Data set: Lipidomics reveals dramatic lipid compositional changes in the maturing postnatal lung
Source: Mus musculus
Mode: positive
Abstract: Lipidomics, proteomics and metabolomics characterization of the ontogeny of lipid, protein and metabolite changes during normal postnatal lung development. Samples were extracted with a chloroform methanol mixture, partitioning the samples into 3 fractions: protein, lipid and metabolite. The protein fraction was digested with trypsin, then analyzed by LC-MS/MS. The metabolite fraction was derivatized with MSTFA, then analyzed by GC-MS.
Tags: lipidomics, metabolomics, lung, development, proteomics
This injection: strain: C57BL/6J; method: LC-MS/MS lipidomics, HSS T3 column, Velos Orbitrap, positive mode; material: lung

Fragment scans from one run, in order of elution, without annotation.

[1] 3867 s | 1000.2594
VERY STRONG (50-100%) at m/z 237.0772.
STRONG (15-50%) at m/z 238.0779 239.0735.
MEDIUM (4-15%) at m/z 184.0720 223.0627 240.0764 311.0949 712.2693.
WEAK (0-4%) at m/z 108.9921 187.2180 359.8278 365.0735 366.3639 443.0710.

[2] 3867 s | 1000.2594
VERY STRONG (50-100%) at m/z 237.0537 237.9866 239.0442.
STRONG (15-50%) at m/z 816.7019.
MEDIUM (4-15%) at m/z 207.0264 208.0374 240.1050 283.1542 311.0852 312.1055 313.0828 387.1809 447.0899 817.7418.

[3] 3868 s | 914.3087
VERY STRONG (50-100%) at m/z 854.6240 855.5804.
STRONG (15-50%) at m/z 556.3112 615.5459 731.5984 794.6584 895.7712 896.7994.
MEDIUM (4-15%) at m/z 557.4190 616.4888 764.6371 795.6708 853.9056 856.4229.

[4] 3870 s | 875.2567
VERY STRONG (50-100%) at m/z 733.5653 831.6781 832.6766.
STRONG (15-50%) at m/z 734.3782 751.5087 752.7177.
MEDIUM (4-15%) at m/z 187.2336 489.2343 690.5968 706.8491 735.0472 795.7566 816.5311 857.7507.

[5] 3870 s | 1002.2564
VERY STRONG (50-100%) at m/z 237.0772 239.0737.
STRONG (15-50%) at m/z 238.0780.
MEDIUM (4-15%) at m/z 98.1005 145.8388 240.0754 265.8088 437.9280 541.6893 568.8732 683.5163 709.7625 857.4943 991.3110.

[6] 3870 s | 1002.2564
VERY STRONG (50-100%) at m/z 237.0901 1002.2522.
STRONG (15-50%) at m/z 238.0112 238.9858 240.1192.
MEDIUM (4-15%) at m/z 267.0289 313.0955 357.1430 373.1408 375.0682 431.1061 969.7321 983.9716 984.9457.

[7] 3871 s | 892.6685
VERY STRONG (50-100%) at m/z 183.9673.
STRONG (15-50%) at m/z 707.6451 751.6104 833.5973.
MEDIUM (4-15%) at m/z 636.8622 709.5981 832.5679 875.3130.
WEAK (0-4%) at m/z 414.9511 429.0774 580.4933 635.4728 829.7673 874.6057.

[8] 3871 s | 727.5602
VERY STRONG (50-100%) at m/z 196.9699 709.5380.
STRONG (15-50%) at m/z 531.5385 645.4814 695.5260.
MEDIUM (4-15%) at m/z 315.2764 395.2973 475.4731 517.4670 535.4082 543.5577 617.4923 671.5265 696.6176.

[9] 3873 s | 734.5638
VERY STRONG (50-100%) at m/z 183.9935 437.3391 517.3901 717.5616.
STRONG (15-50%) at m/z 491.3866 519.4110 545.4149.
MEDIUM (4-15%) at m/z 463.3659 547.4375 573.5570 699.6221.
WEAK (0-4%) at m/z 263.1323 493.5021 521.4456.

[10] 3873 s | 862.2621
VERY STRONG (50-100%) at m/z 802.5127 803.6490.
STRONG (15-50%) at m/z 184.1627 341.0905 355.1430 398.9196 489.2795 503.2030 563.2064 844.2014.
MEDIUM (4-15%) at m/z 267.0949 415.0652 577.1295 678.8228.

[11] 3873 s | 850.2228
VERY STRONG (50-100%) at m/z 184.0717 223.0618 225.0410 283.0282 299.0593.
STRONG (15-50%) at m/z 149.0436 221.0824 227.0202 269.0127 281.0493 285.0075 341.0503 359.0250 666.6109.

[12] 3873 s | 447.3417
VERY STRONG (50-100%) at m/z 141.0519 289.1258.
STRONG (15-50%) at m/z 85.0996 99.1063 307.1199.
MEDIUM (4-15%) at m/z 149.0313 429.3477 431.0882.
WEAK (0-4%) at m/z 286.9336 290.0336.

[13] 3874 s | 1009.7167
VERY STRONG (50-100%) at m/z 648.5930 991.8978.
STRONG (15-50%) at m/z 575.5588 647.5394 664.7111 808.0176 826.7457 858.3918 868.8363 888.6178 889.9780 974.8701 977.9266 992.8074.

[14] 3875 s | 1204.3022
VERY STRONG (50-100%) at m/z 371.0139.
STRONG (15-50%) at m/z 342.0350 355.0870 356.0963 372.1036 430.1984 445.1227 446.1113 580.7650 597.4606 815.2435 854.6188 1146.8303 1187.8108.

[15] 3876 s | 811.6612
VERY STRONG (50-100%) at m/z 184.0408.
STRONG (15-50%) at m/z 752.5667 793.7261.
MEDIUM (4-15%) at m/z 185.0072 670.6902 751.5936 794.6552.
WEAK (0-4%) at m/z 392.3356 393.3585 538.5236 628.6486.

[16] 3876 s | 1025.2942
VERY STRONG (50-100%) at m/z 842.5524.
STRONG (15-50%) at m/z 417.2613 1006.8481 1007.9259.
MEDIUM (4-15%) at m/z 429.2886 576.5659 577.8495 856.7236 858.4779 964.3434 965.1456 965.8735 966.7094 989.7787.

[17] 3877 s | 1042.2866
VERY STRONG (50-100%) at m/z 993.2983.
STRONG (15-50%) at m/z 237.0670 431.2253 433.3182 965.0719 1023.1265 1024.1318 1024.9147.
MEDIUM (4-15%) at m/z 387.1025 443.3110 459.3314 460.9614 771.3003 979.1675.

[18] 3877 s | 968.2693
VERY STRONG (50-100%) at m/z 237.0777.
STRONG (15-50%) at m/z 238.0773.
MEDIUM (4-15%) at m/z 131.0399 156.8643 178.1464 184.0704 223.0633 262.7037 341.0204 586.2085 681.7452 684.1031 927.8802 958.3746.

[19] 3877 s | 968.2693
VERY STRONG (50-100%) at m/z 237.0474.
STRONG (15-50%) at m/z 237.9731.
MEDIUM (4-15%) at m/z 207.0105 266.9484 281.0386 311.0922 340.9972 355.0761 371.1031 372.1233 386.3327 429.1141 445.1320 952.0518.

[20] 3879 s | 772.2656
VERY STRONG (50-100%) at m/z 221.0825 225.0409 239.0930.
STRONG (15-50%) at m/z 149.0437 167.0540 184.0717 281.0489 295.1009 299.0593 369.1194.
MEDIUM (4-15%) at m/z 227.0200 313.1113 355.0672.
WEAK (0-4%) at m/z 209.0092.

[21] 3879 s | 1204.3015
VERY STRONG (50-100%) at m/z 371.1243 429.1345 445.0937.
STRONG (15-50%) at m/z 266.8434 341.1697 341.9732 355.1325 503.2581 519.1980 552.3679 1144.0133 1174.9323 1204.3065.
MEDIUM (4-15%) at m/z 281.0691.

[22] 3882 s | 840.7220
VERY STRONG (50-100%) at m/z 781.6921 822.7406.
STRONG (15-50%) at m/z 183.9747 655.6467 699.6685 780.7136.
MEDIUM (4-15%) at m/z 521.5884 660.7053 678.6886 793.5906 811.0563.
WEAK (0-4%) at m/z 185.0158 657.6260 671.8280.

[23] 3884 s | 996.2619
VERY STRONG (50-100%) at m/z 236.9967.
STRONG (15-50%) at m/z 311.0855 429.0623.
MEDIUM (4-15%) at m/z 207.1117 280.9309 341.0375 355.0898 371.0547 385.1538 445.0789 459.1840 503.0984 533.1379 607.0889.

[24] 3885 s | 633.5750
VERY STRONG (50-100%) at m/z 264.2457 614.6423 615.6308.
STRONG (15-50%) at m/z 265.2343 293.2423 321.2785 349.3200 377.3248.
MEDIUM (4-15%) at m/z 239.1951 267.2503 275.2543 559.5573 602.6868 603.6691.

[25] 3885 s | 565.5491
VERY STRONG (50-100%) at m/z 253.1771 309.2781.
STRONG (15-50%) at m/z 127.0885 141.1559 155.1185 169.1499 183.1105 197.1694 225.1665 281.1256 291.2040 297.3160 325.2816 547.5131.

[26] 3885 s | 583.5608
VERY STRONG (50-100%) at m/z 565.4375.
STRONG (15-50%) at m/z 566.5128.
MEDIUM (4-15%) at m/z 225.2017 259.0103 313.2786 425.4698 449.2933 495.4282 501.3837 541.4269.
WEAK (0-4%) at m/z 293.1483 371.2816 397.4327 492.4278.

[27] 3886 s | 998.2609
VERY STRONG (50-100%) at m/z 237.0772.
STRONG (15-50%) at m/z 238.0778 239.0726.
MEDIUM (4-15%) at m/z 299.0551 311.0977.
WEAK (0-4%) at m/z 103.1159 165.0103 170.1958 256.8753 321.9272 327.9245 541.3035 633.6525 888.0306.

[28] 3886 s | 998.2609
VERY STRONG (50-100%) at m/z 236.9955.
STRONG (15-50%) at m/z 238.0973 239.0723 311.1193.
MEDIUM (4-15%) at m/z 341.1366 355.0677 371.0132 428.9528 445.1289 459.1797 503.3886 505.1954 607.1943 609.1859.

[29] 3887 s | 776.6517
VERY STRONG (50-100%) at m/z 184.0267 392.2487 635.6331 652.5984.
STRONG (15-50%) at m/z 371.1238 385.2435 758.5762 759.4169.
MEDIUM (4-15%) at m/z 223.0784 296.1448 297.0640 370.0724 390.2389 623.5389.

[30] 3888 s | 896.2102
VERY STRONG (50-100%) at m/z 183.9908 252.9344 266.9615 326.9692 340.9587 400.9691.
STRONG (15-50%) at m/z 193.0441 206.9320 280.9535 312.9282 387.0206 415.1094 475.0874.
MEDIUM (4-15%) at m/z 239.0101.
